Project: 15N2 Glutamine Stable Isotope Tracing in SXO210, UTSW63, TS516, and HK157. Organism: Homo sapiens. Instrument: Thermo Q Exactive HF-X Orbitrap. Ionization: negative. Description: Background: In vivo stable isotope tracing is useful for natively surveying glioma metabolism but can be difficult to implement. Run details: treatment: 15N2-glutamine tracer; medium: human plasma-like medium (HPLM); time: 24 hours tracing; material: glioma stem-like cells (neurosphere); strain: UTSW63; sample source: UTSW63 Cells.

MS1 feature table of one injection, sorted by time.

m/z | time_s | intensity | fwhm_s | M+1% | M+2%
766.539 | 124 | 4.2e4 | 6 | - | -
179.024 | 124 | 3.7e4 | 23 | - | -
95.980 | 125 | 5.4e5 | 134 | - | -
228.160 | 125 | 4.6e5 | 7 | 12 | -
155.009 | 125 | 1.2e5 | 10 | - | -
183.102 | 125 | 8.1e4 | 6 | - | -
171.066 | 125 | 7.2e4 | 20 | - | -
192.082 | 125 | 6.1e4 | 9 | - | -
149.060 | 125 | 5.9e4 | 10 | - | -
142.004 | 125 | 5.4e4 | 24 | - | -
234.064 | 125 | 5.2e4 | 8 | - | -
78.967 | 125 | 5.1e4 | 24 | - | -
393.060 | 125 | 3.4e4 | 5 | - | -
204.124 | 126 | 4.8e5 | 6 | - | -
391.285 | 126 | 8.8e4 | 12 | - | -
204.005 | 126 | 8.3e4 | 53 | - | -
176.010 | 126 | 8.3e4 | 42 | - | -
199.097 | 126 | 4.5e4 | 9 | - | -
71.014 | 126 | 4.4e4 | 61 | - | -
123.020 | 126 | 4.1e4 | 16 | - | -
155.037 | 126 | 4.0e4 | 37 | - | -
332.173 | 126 | 3.1e4 | 7 | - | -
422.327 | 128 | 1.3e5 | 49 | - | -
182.521 | 128 | 8.0e4 | 78 | - | -
183.004 | 128 | 3.8e4 | 15 | - | -
146.024 | 128 | 3.4e4 | 26 | - | -
113.061 | 128 | 3.3e4 | 29 | - | -
296.006 | 129 | 7.9e4 | 19 | - | -
121.040 | 130 | 2.0e5 | 6 | - | -
134.996 | 130 | 9.3e4 | 24 | - | -
169.030 | 130 | 8.5e4 | 58 | - | -
205.022 | 130 | 5.1e4 | 15 | - | -
139.003 | 130 | 3.6e4 | 8 | - | -
167.009 | 131 | 8.5e4 | 106 | - | -
199.951 | 131 | 6.5e4 | 9 | - | -
101.042 | 131 | 5.0e4 | 31 | - | -
212.004 | 131 | 5.0e4 | 97 | - | -
224.021 | 132 | 5.6e5 | 256 | - | -
72.009 | 132 | 1.7e5 | 148 | - | -
260.879 | 132 | 3.4e4 | 9 | - | -
240.904 | 132 | 3.1e4 | 20 | - | -
171.012 | 133 | 2.9e5 | 27 | - | -
135.986 | 133 | 4.9e4 | 38 | - | -
212.027 | 135 | 1.1e5 | 20 | - | -
160.512 | 135 | 6.7e4 | 42 | - | -
159.066 | 135 | 3.5e4 | 15 | - | -
103.040 | 135 | 3.3e4 | 13 | - | -
212.078 | 136 | 2.2e5 | 34 | - | -
213.186 | 136 | 4.2e4 | 33 | - | -
385.111 | 136 | 4.1e4 | 42 | - | -
150.002 | 136 | 3.2e4 | 7 | - | -
220.887 | 137 | 1.2e5 | 88 | - | -
174.964 | 137 | 5.6e4 | 26 | - | -
212.874 | 137 | 5.6e4 | 15 | - | -
137.035 | 137 | 3.6e4 | 13 | - | -
321.027 | 138 | 7.5e4 | 45 | - | -
73.018 | 138 | 6.5e4 | 38 | - | -
172.015 | 138 | 5.0e4 | 16 | - | -
109.040 | 138 | 4.8e4 | 10 | - | -
134.925 | 138 | 3.4e4 | 10 | - | -
160.015 | 139 | 1.9e5 | 29 | - | -
187.513 | 139 | 5.4e4 | 83 | - | -
160.935 | 139 | 4.0e4 | 21 | - | -
138.987 | 140 | 2.5e5 | 129 | - | -
164.984 | 140 | 5.2e4 | 15 | - | -
197.958 | 140 | 4.7e4 | 19 | - | -
198.965 | 140 | 3.9e4 | 10 | - | -
269.042 | 140 | 3.1e4 | 22 | - | -
101.079 | 142 | 5.7e4 | 36 | - | -
137.029 | 142 | 4.6e4 | 28 | - | -
141.048 | 142 | 3.9e4 | 33 | - | -
144.975 | 142 | 3.7e4 | 15 | - | -
241.885 | 142 | 3.6e4 | 14 | - | -
340.203 | 142 | 3.3e4 | 6 | - | -
211.965 | 143 | 2.1e5 | 27 | - | -
212.016 | 143 | 1.7e5 | 8 | - | -
94.964 | 143 | 1.5e5 | 27 | - | -
115.003 | 143 | 5.0e4 | 12 | - | -
330.918 | 143 | 4.5e4 | 17 | - | -
84.009 | 143 | 4.1e4 | 21 | - | -
212.039 | 143 | 3.9e4 | 21 | - | -
100.961 | 144 | 2.1e5 | 5 | - | -
99.045 | 144 | 4.0e4 | 15 | - | -
170.996 | 144 | 3.8e4 | 12 | - | -
170.910 | 144 | 3.0e4 | 24 | - | -
212.027 | 145 | 1.3e5 | 26 | - | -
185.014 | 145 | 7.2e4 | 21 | - | -
185.057 | 145 | 5.7e4 | 36 | - | -
166.016 | 145 | 5.3e4 | 19 | - | -
144.002 | 145 | 5.2e4 | 23 | - | -
74.025 | 145 | 5.0e4 | 47 | - | -
164.049 | 145 | 4.7e4 | 34 | - | -
137.012 | 145 | 4.4e4 | 108 | - | -
205.159 | 145 | 3.5e4 | 19 | - | -
384.986 | 145 | 3.4e4 | 24 | - | -
192.005 | 145 | 3.3e4 | 10 | - | -
160.015 | 146 | 2.1e5 | 13 | - | -
168.949 | 146 | 7.8e4 | 8 | - | -
74.962 | 146 | 5.6e4 | 90 | - | -
214.021 | 146 | 4.6e4 | 38 | - | -
135.020 | 146 | 4.3e4 | 24 | - | -
193.015 | 146 | 3.4e4 | 29 | - | -
100.961 | 147 | 3.2e5 | 8 | - | -
124.996 | 147 | 1.4e5 | 26 | - | -
134.007 | 147 | 1.2e5 | 20 | - | -
125.002 | 147 | 8.3e4 | 17 | - | -
115.015 | 147 | 5.8e4 | 70 | - | -
136.044 | 147 | 5.2e4 | 36 | - | -
188.939 | 147 | 5.2e4 | 85 | - | -
135.915 | 147 | 4.7e4 | 19 | - | -
143.021 | 147 | 3.3e4 | 10 | - | -
110.940 | 149 | 5.2e4 | 51 | - | -
223.099 | 149 | 4.8e4 | 36 | - | -
222.015 | 149 | 4.2e4 | 22 | - | -
137.035 | 149 | 3.8e4 | 8 | - | -
199.026 | 149 | 3.4e4 | 34 | - | -
225.989 | 149 | 3.0e4 | 6 | - | -
150.002 | 150 | 4.1e4 | 12 | - | -
109.002 | 150 | 3.7e4 | 19 | - | -
230.916 | 150 | 3.6e4 | 14 | - | -
241.010 | 150 | 3.3e4 | 7 | - | -
246.057 | 151 | 7.3e4 | 30 | - | -
210.005 | 151 | 6.4e4 | 5 | - | -
174.963 | 151 | 5.2e4 | 13 | - | -
182.964 | 151 | 3.8e4 | 26 | - | -
225.024 | 152 | 7.4e4 | 44 | - | -
92.025 | 152 | 4.7e4 | 14 | - | -
108.020 | 152 | 4.2e4 | 14 | - | -
112.004 | 152 | 3.7e4 | 20 | - | -
110.001 | 152 | 3.3e4 | 17 | - | -
166.016 | 153 | 5.5e4 | 11 | - | -
117.955 | 153 | 4.2e4 | 23 | - | -
393.060 | 153 | 3.3e4 | 8 | - | -
174.921 | 153 | 3.2e4 | 9 | - | -
211.963 | 154 | 2.2e5 | 14 | - | -
94.963 | 154 | 1.6e5 | 14 | - | -
140.986 | 154 | 5.7e4 | 42 | - | -
154.966 | 154 | 3.8e4 | 28 | - | -
212.016 | 156 | 2.0e5 | 33 | - | -
222.976 | 156 | 4.9e4 | 22 | - | -
132.946 | 156 | 4.8e4 | 48 | - | -
235.037 | 156 | 3.9e4 | 16 | - | -
194.937 | 157 | 9.2e4 | 74 | - | -
73.031 | 157 | 4.1e4 | 7 | - | -
340.203 | 157 | 3.6e4 | 12 | - | -
209.010 | 158 | 4.2e4 | 13 | - | -
91.040 | 158 | 3.8e4 | 20 | - | -
184.984 | 158 | 3.8e4 | 8 | - | -
135.031 | 158 | 3.5e4 | 23 | - | -
116.934 | 159 | 2.7e5 | 18 | - | -
137.996 | 159 | 7.0e4 | 95 | - | -
178.963 | 159 | 5.6e4 | 22 | - | -
125.035 | 159 | 4.9e4 | 30 | - | -
198.013 | 159 | 4.7e4 | 20 | - | -
134.925 | 159 | 4.2e4 | 39 | - | -
141.013 | 159 | 3.6e4 | 33 | - | -
205.022 | 159 | 3.5e4 | 13 | - | -
385.113 | 159 | 3.4e4 | 8 | - | -
168.913 | 160 | 9.1e4 | 77 | - | -
168.949 | 160 | 7.8e4 | 12 | - | -
210.005 | 160 | 5.7e4 | 94 | - | -
107.996 | 160 | 4.9e4 | 61 | - | -
158.871 | 160 | 4.4e4 | 9 | - | -
184.984 | 160 | 4.4e4 | 6 | - | -
183.004 | 160 | 3.5e4 | 19 | - | -
233.924 | 160 | 3.4e4 | 11 | - | -
209.023 | 160 | 3.3e4 | 22 | - | -
373.045 | 160 | 3.3e4 | 9 | - | -
169.030 | 161 | 7.5e4 | 32 | - | -
208.056 | 161 | 4.8e4 | 28 | - | -
185.006 | 161 | 4.7e4 | 12 | - | -
113.952 | 161 | 4.4e4 | 33 | - | -
149.905 | 161 | 4.3e4 | 23 | - | -
206.046 | 161 | 3.4e4 | 11 | - | -
160.015 | 163 | 1.7e5 | 18 | 20 | -
108.983 | 163 | 5.9e4 | 25 | - | -
131.071 | 163 | 5.9e4 | 14 | - | -
136.970 | 163 | 4.8e4 | 12 | - | -
137.918 | 163 | 4.5e4 | 41 | - | -
241.083 | 163 | 4.1e4 | 25 | - | -
177.983 | 163 | 3.3e4 | 13 | - | -
212.078 | 164 | 2.1e5 | 12 | - | -
185.057 | 164 | 5.8e4 | 18 | - | -
289.011 | 164 | 5.7e4 | 125 | - | -
223.099 | 164 | 4.9e4 | 28 | - | -
164.049 | 164 | 4.2e4 | 32 | - | -
118.969 | 164 | 3.8e4 | 16 | - | -
155.037 | 164 | 3.8e4 | 36 | - | -
367.033 | 164 | 3.5e4 | 13 | - | -
94.998 | 165 | 1.6e5 | 12 | - | -
212.027 | 165 | 1.2e5 | 27 | - | -
160.949 | 165 | 7.4e4 | 52 | - | -
101.079 | 165 | 5.5e4 | 23 | - | -
135.974 | 165 | 5.3e4 | 14 | - | -
136.044 | 165 | 5.1e4 | 34 | - | -
258.870 | 165 | 4.8e4 | 21 | - | -
260.879 | 165 | 4.6e4 | 69 | - | -
137.029 | 165 | 4.4e4 | 20 | - | -
173.118 | 165 | 4.2e4 | 16 | - | -
180.926 | 165 | 4.2e4 | 18 | - | -
